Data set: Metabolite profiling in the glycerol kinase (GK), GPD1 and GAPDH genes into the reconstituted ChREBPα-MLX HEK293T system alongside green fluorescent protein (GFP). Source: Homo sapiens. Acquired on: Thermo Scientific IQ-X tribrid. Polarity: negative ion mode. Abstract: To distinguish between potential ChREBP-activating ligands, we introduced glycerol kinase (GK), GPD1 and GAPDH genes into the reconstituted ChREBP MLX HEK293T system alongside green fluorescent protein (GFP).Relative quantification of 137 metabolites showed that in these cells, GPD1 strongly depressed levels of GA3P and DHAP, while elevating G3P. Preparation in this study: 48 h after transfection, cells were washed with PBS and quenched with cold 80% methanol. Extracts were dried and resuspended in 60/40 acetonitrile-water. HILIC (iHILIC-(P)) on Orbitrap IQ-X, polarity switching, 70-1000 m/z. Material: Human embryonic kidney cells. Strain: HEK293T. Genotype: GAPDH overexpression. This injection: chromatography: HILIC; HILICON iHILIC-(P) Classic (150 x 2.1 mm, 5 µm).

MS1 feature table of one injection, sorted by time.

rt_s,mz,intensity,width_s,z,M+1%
92,222.113,6.3e4,6,-,-
92,343.212,4.8e4,12,-,-
92,127.113,2.9e4,9,-,-
92,207.102,2.1e4,10,-,-
93,169.014,1.9e5,6,-,-
93,287.222,1.8e5,7,-,-
93,748.527,1.5e5,6,1,47
93,261.134,1.4e5,16,-,-
93,269.103,1.4e5,16,-,-
93,746.512,1.2e5,6,-,-
93,211.061,9.2e4,10,-,-
93,287.150,9.0e4,25,-,-
93,788.523,8.0e4,6,-,-
93,259.082,8.0e4,18,-,-
93,197.118,7.9e4,10,-,-
93,125.024,7.9e4,6,-,-
93,790.537,5.5e4,6,-,-
93,277.165,5.4e4,6,-,-
93,195.066,4.9e4,16,-,-
93,249.134,4.8e4,10,-,-
93,395.256,4.7e4,7,-,-
93,297.098,4.3e4,18,-,-
93,149.107,3.8e4,7,-,-
93,329.233,3.8e4,10,-,-
93,277.129,3.6e4,13,-,-
95,764.522,1.9e5,6,1,50
95,255.087,1.9e5,25,1,13
95,205.108,1.7e5,7,-,-
95,197.045,1.6e5,6,-,-
95,722.512,1.5e5,6,1,52
95,714.507,1.4e5,7,-,-
95,218.049,1.2e5,9,-,-
95,229.071,1.2e5,13,-,-
95,742.538,1.1e5,7,1,54
95,186.077,1.0e5,9,-,-
95,738.507,9.5e4,6,-,-
95,178.087,8.3e4,6,-,-
95,766.536,7.8e4,6,-,-
95,174.059,7.3e4,7,-,-
95,762.506,6.9e4,6,-,-
95,168.996,5.5e4,6,-,-
95,740.522,5.3e4,6,-,-
95,212.075,4.0e4,15,-,-
95,347.171,3.8e4,9,-,-
95,299.222,3.7e4,9,-,-
95,209.082,3.4e4,25,-,-
95,357.155,3.3e4,13,-,-
95,91.022,2.7e4,13,-,-
95,151.113,1.5e4,10,-,-
96,165.019,1.4e5,7,-,-
96,144.975,1.2e5,7,-,-
96,201.149,1.1e5,9,-,-
96,142.087,9.8e4,7,-,-
96,271.155,9.4e4,18,-,-
96,137.097,6.2e4,24,-,-
96,583.255,5.4e4,6,-,-
96,181.123,4.8e4,7,-,-
98,167.071,1.6e5,22,-,-
98,121.029,1.4e5,30,-,-
98,297.170,1.4e5,6,-,-
98,621.302,1.3e5,6,-,-
98,155.107,1.3e5,10,-,-
98,215.056,1.2e5,12,-,-
98,359.171,1.2e5,7,-,-
98,181.087,9.0e4,12,-,-
98,303.144,7.8e4,19,-,-
98,203.056,6.3e4,9,-,-
98,317.160,5.9e4,25,-,-
98,331.176,5.8e4,25,-,-
98,118.051,5.6e4,87,-,-
98,228.096,5.5e4,18,-,-
98,281.248,5.1e4,10,-,-
98,329.124,4.5e4,18,-,-
98,345.155,4.2e4,25,-,-
98,155.035,3.9e4,12,-,-
98,237.077,3.6e4,19,-,-
98,373.186,3.5e4,28,-,-
98,114.902,3.5e4,85,-,-
98,315.217,3.3e4,7,-,-
98,239.140,3.3e4,73,-,-
98,329.196,2.8e4,9,-,-
98,315.108,2.7e4,22,-,-
98,305.124,2.6e4,31,-,-
98,333.155,2.5e4,24,-,-
98,319.139,2.5e4,7,-,-
98,303.181,2.1e4,12,-,-
98,359.207,2.0e4,22,-,-
98,373.150,1.6e4,9,-,-
98,341.124,1.5e4,18,-,-
99,183.066,1.7e5,18,-,-
99,275.113,1.1e5,19,-,-
99,301.129,9.4e4,21,-,-
99,219.123,9.0e4,7,-,-
99,142.100,6.8e4,10,-,-
99,205.159,6.6e4,10,-,-
99,496.267,5.1e4,6,-,-
99,289.165,4.5e4,12,-,-
99,239.059,3.9e4,10,-,-
99,235.170,3.2e4,13,-,-
100,153.092,1.7e5,9,-,-
100,197.082,1.6e5,16,-,-
100,663.291,1.5e5,7,1,27
100,243.087,1.5e5,33,1,15
100,123.045,1.4e5,7,-,-
100,287.113,1.3e5,19,1,12
100,233.103,1.3e5,10,-,-
100,204.033,1.2e5,7,-,-
100,225.077,8.9e4,19,-,-
100,429.080,8.8e4,6,-,-
100,160.043,8.0e4,7,-,-
100,302.106,7.5e4,7,-,-
100,203.128,6.3e4,13,-,-
100,448.306,6.1e4,6,-,-
100,330.203,5.8e4,6,-,-
100,139.007,4.2e4,6,-,-
100,569.272,4.2e4,7,-,-
100,154.087,3.8e4,16,-,-
100,154.051,2.1e4,7,-,-
100,177.055,1.9e4,7,-,-
100,263.113,1.8e4,12,-,-
102,155.071,1.7e5,18,-,-
102,237.124,1.1e5,46,-,-
102,844.569,1.0e5,6,1,39
102,125.097,9.5e4,12,-,-
102,103.004,8.9e4,7,-,-
102,164.035,7.6e4,4,-,-
102,228.160,6.9e4,6,-,-
102,301.202,6.8e4,21,-,-
102,842.553,6.8e4,4,1,57
102,167.035,6.6e4,7,-,-
102,235.118,6.6e4,9,-,-
102,149.061,6.4e4,12,-,-
102,261.098,6.2e4,18,-,-
102,804.575,5.3e4,7,1,56
102,271.191,5.0e4,10,-,-
102,170.082,5.0e4,7,-,-
102,286.177,4.8e4,6,-,-
102,806.591,4.5e4,9,-,-
102,830.590,3.4e4,6,-,-
102,233.139,3.4e4,6,-,-
102,245.066,3.2e4,12,-,-
102,165.092,2.9e4,24,-,-
102,816.538,2.8e4,6,-,-
102,832.569,2.8e4,6,-,-
102,274.137,2.8e4,34,-,-
102,238.108,2.5e4,40,-,-
102,330.135,2.4e4,7,-,-
102,181.050,1.9e4,7,-,-
102,279.123,1.9e4,6,-,-
102,295.155,1.8e4,10,-,-
102,223.134,1.8e4,10,-,-
102,371.171,1.7e4,10,-,-
102,209.118,1.7e4,9,-,-
102,413.218,1.5e4,6,-,-
103,190.054,1.5e5,6,-,-
103,225.113,1.2e5,21,-,-
103,206.049,7.1e4,7,-,-
103,778.559,5.8e4,9,-,-
103,699.496,5.4e4,9,1,63
103,806.554,4.4e4,7,-,-
103,776.544,3.6e4,9,-,-
103,645.449,3.4e4,7,-,-
103,326.208,3.3e4,6,-,-
103,801.575,3.3e4,7,-,-
103,245.175,3.3e4,16,-,-
103,730.538,3.2e4,6,-,-
103,758.569,2.5e4,6,-,-
103,799.560,2.3e4,6,-,-
105,224.090,1.4e5,4,-,-
105,174.023,1.3e5,9,-,-
105,790.523,1.1e5,9,1,38
105,158.118,9.8e4,7,-,-
105,253.108,7.8e4,24,-,-
105,315.181,7.6e4,18,1,27
105,317.125,6.2e4,22,2,27
105,671.465,6.2e4,9,1,58
105,141.056,6.1e4,18,-,-
105,154.014,5.9e4,6,-,-
105,147.045,5.4e4,6,-,-
105,773.544,4.3e4,7,-,-
105,240.064,3.4e4,6,-,-
105,673.479,2.9e4,7,-,-
106,187.061,1.7e5,12,1,9
106,764.507,1.6e5,7,1,42
106,217.071,1.5e5,15,-,-
106,766.521,1.4e5,7,1,40
106,291.145,1.2e5,7,-,-
106,738.492,1.1e5,6,1,40
106,189.077,7.9e4,42,-,-
106,159.030,7.9e4,7,-,-
106,141.092,7.6e4,18,-,-
106,130.087,6.1e4,22,-,-
106,191.092,4.8e4,12,-,-
106,206.082,4.7e4,15,-,-
106,357.191,3.9e4,25,-,-
106,158.028,3.8e4,15,-,-
106,635.260,3.4e4,12,-,-
106,83.014,3.2e4,10,-,-
106,287.186,3.1e4,12,-,-
106,689.476,2.7e4,6,-,-
106,237.113,2.4e4,18,-,-
106,179.107,2.1e4,21,-,-
106,207.102,1.5e4,7,-,-
106,197.097,1.3e4,27,-,-
108,185.045,1.2e5,12,-,-
108,87.045,1.1e5,10,-,-
108,249.124,6.8e4,6,-,-
108,123.081,6.4e4,18,-,-
108,83.050,5.7e4,12,-,-
108,195.102,5.4e4,21,-,-
108,314.171,4.9e4,6,-,-
108,137.061,4.5e4,19,-,-
108,109.066,2.6e4,31,-,-
108,116.934,2.3e4,18,-,-
108,177.077,2.2e4,7,-,-
109,176.021,1.7e5,4,1,19
109,375.030,1.2e5,4,-,-
109,172.098,1.1e5,6,-,-
109,329.160,1.1e5,27,-,-
109,464.314,7.4e4,6,-,-
109,153.056,5.7e4,21,-,-
109,123.902,5.5e4,18,-,-
109,214.145,5.5e4,6,-,-
109,210.044,5.3e4,6,-,-
109,257.120,4.3e4,13,-,-
109,151.076,3.6e4,24,-,-
109,95.050,3.3e4,16,-,-
109,303.217,3.1e4,15,-,-
109,130.931,3.1e4,16,-,-
109,184.098,2.9e4,9,-,-
109,244.127,2.7e4,12,-,-
109,121.066,2.5e4,18,-,-
109,317.197,2.5e4,10,-,-
109,138.020,2.4e4,10,-,-
109,512.272,2.3e4,7,-,-
109,140.072,2.1e4,24,-,-
109,330.149,2.1e4,6,-,-
109,165.023,1.7e4,6,-,-
109,132.929,1.5e4,16,-,-
111,259.155,1.9e5,9,1,14
111,178.027,1.9e5,6,-,-
111,161.082,1.4e5,7,-,-
111,462.298,1.4e5,6,-,-
111,415.066,9.9e4,6,-,-
111,129.019,8.7e4,7,-,-
111,265.148,7.2e4,82,-,-
111,257.176,6.8e4,6,-,-
111,98.967,5.3e4,73,-,-
111,526.293,5.3e4,6,-,-
111,114.936,4.4e4,16,-,-
111,128.084,4.3e4,6,-,-
111,132.868,3.9e4,7,-,-
111,207.066,3.4e4,9,-,-
111,528.309,3.2e4,6,-,-
111,235.082,3.1e4,7,-,-
111,134.865,2.9e4,6,-,-
111,125.900,2.5e4,13,-,-
111,303.181,2.1e4,9,-,-
111,135.081,2.1e4,15,-,-
111,141.019,2.0e4,7,-,-
111,293.160,1.8e4,6,-,-
111,157.062,1.8e4,68,-,-
111,95.986,1.4e4,13,-,-
112,83.991,1.9e5,6,-,-
112,480.309,1.5e5,7,1,28
112,152.986,1.4e5,6,-,-
112,74.025,1.2e5,13,-,-
112,763.559,1.1e5,6,1,41
112,250.072,9.8e4,10,-,-
112,137.028,9.7e4,4,-,-
112,761.544,8.4e4,6,1,47
112,219.124,7.7e4,7,-,-
112,524.277,7.6e4,6,-,-
112,158.046,6.7e4,10,-,-
112,241.125,6.5e4,7,-,-
112,175.097,6.0e4,15,-,-
112,151.040,4.0e4,12,-,-
112,183.033,2.9e4,6,-,-
112,293.150,2.1e4,7,-,-
112,189.040,1.7e4,12,-,-
112,81.034,1.7e4,12,-,-
112,88.012,1.7e4,12,-,-
112,110.025,1.6e4,69,-,-
114,113.061,1.9e5,16,-,-
114,500.277,1.9e5,7,1,25
114,200.056,1.7e5,9,1,8
114,113.024,1.0e5,10,-,-
114,184.061,1.0e5,9,-,-
114,275.103,9.2e4,6,-,-
114,103.004,8.0e4,9,-,-
114,300.156,7.0e4,7,-,-
114,140.035,6.4e4,9,-,-
114,114.020,5.9e4,10,-,-
114,150.056,4.9e4,6,-,-
114,103.040,3.3e4,31,-,-
114,107.050,2.0e4,10,-,-
114,109.029,1.8e4,16,-,-
115,149.028,6.2e4,7,-,-
117,243.104,1.9e5,6,-,-
117,98.061,1.0e5,7,-,-
117,144.103,6.5e4,6,-,-
117,379.154,5.6e4,9,-,-
117,212.036,5.6e4,6,-,-
117,193.087,4.2e4,21,-,-
117,210.075,3.7e4,6,-,-
117,228.010,3.5e4,6,-,-
117,261.124,3.3e4,10,-,-
117,229.119,3.2e4,7,-,-
117,237.091,3.0e4,10,-,-
117,226.049,2.8e4,6,-,-
117,169.992,2.3e4,6,-,-
117,162.982,1.4e4,46,-,-
117,198.077,1.1e4,18,-,-
118,187.061,1.6e5,12,1,9
118,128.017,1.2e5,10,-,-
118,450.262,1.1e5,7,-,-
118,73.029,8.6e4,18,-,-
118,116.072,6.8e4,24,-,-
118,93.034,5.1e4,21,-,-
118,84.045,4.2e4,6,-,-
118,259.130,3.5e4,12,-,-
118,156.066,3.5e4,12,-,-
118,172.007,2.4e4,6,-,-
118,124.040,1.8e4,66,-,-
118,82.030,1.8e4,52,-,-
118,366.214,1.4e4,6,-,-
120,153.067,1.1e5,6,-,-
120,111.045,1.1e5,30,-,-
120,133.051,1.0e5,6,-,-
120,153.981,6.0e4,6,-,-
120,85.066,5.0e4,9,-,-
120,330.167,5.0e4,9,-,-
120,610.372,4.6e4,6,-,-
120,153.023,3.8e4,6,-,-
120,116.018,3.4e4,4,-,-
120,217.144,1.7e4,13,-,-
120,123.012,1.6e4,11,-,-
121,584.355,1.9e5,7,1,32
121,158.082,1.9e5,9,-,-
121,437.267,7.7e4,6,-,-
121,134.061,4.0e4,7,-,-
121,169.017,3.9e4,7,-,-
121,374.139,3.5e4,6,-,-
121,463.282,2.5e4,6,-,-
121,304.122,2.3e4,9,-,-
121,261.170,2.0e4,18,-,-
121,565.361,1.9e4,6,-,-
121,401.203,1.6e4,7,-,-
123,173.082,1.9e5,12,1,9
123,231.124,1.0e5,11,-,-
123,275.150,9.4e4,8,-,-
123,201.034,8.2e4,11,-,-
123,563.346,7.7e4,8,-,-
123,461.267,5.0e4,8,-,-
123,237.010,4.4e4,6,-,-
123,566.346,3.8e4,9,-,-
123,604.324,3.7e4,6,-,-
123,520.340,3.4e4,6,1,37
123,393.241,2.4e4,6,-,-
123,167.046,2.1e4,8,-,-
123,239.007,1.6e4,6,-,-
124,128.072,1.8e5,8,-,-
124,155.071,1.7e5,6,-,-
124,147.066,1.5e5,14,-,-
124,199.114,1.4e5,6,-,-
124,295.139,8.7e4,6,-,-
124,540.330,6.6e4,11,1,27
124,568.361,5.5e4,8,1,31
124,580.325,4.7e4,6,-,-
124,570.376,4.1e4,6,-,-
124,205.144,3.6e4,6,-,-
124,198.118,3.6e4,6,-,-
124,199.072,2.8e4,8,-,-
124,204.033,2.8e4,8,-,-
124,221.103,2.6e4,11,-,-
124,457.234,2.3e4,6,-,-
124,473.207,1.3e4,6,-,-
124,449.186,1.2e4,18,-,-
124,125.900,1.1e4,53,-,-
126,206.049,1.4e5,9,-,-
126,99.009,1.3e5,8,-,-
126,151.007,1.2e5,8,-,-
126,144.066,1.2e5,11,-,-
126,219.087,9.9e4,15,1,9
126,537.330,9.8e4,6,1,24
126,247.118,5.8e4,14,-,-
126,494.324,5.5e4,8,1,27
126,180.019,3.4e4,9,-,-
126,203.002,3.3e4,6,-,-
126,433.235,2.8e4,8,-,-
126,328.187,2.5e4,11,-,-
126,530.301,2.3e4,6,-,-
126,125.001,2.2e4,9,-,-
126,273.091,1.7e4,11,-,-
126,227.201,1.6e4,9,-,-
126,133.992,1.4e4,6,-,-
127,542.345,1.9e5,8,1,30
127,185.082,1.7e5,9,-,-
127,407.220,1.3e5,8,-,-
127,177.022,1.1e5,8,-,-
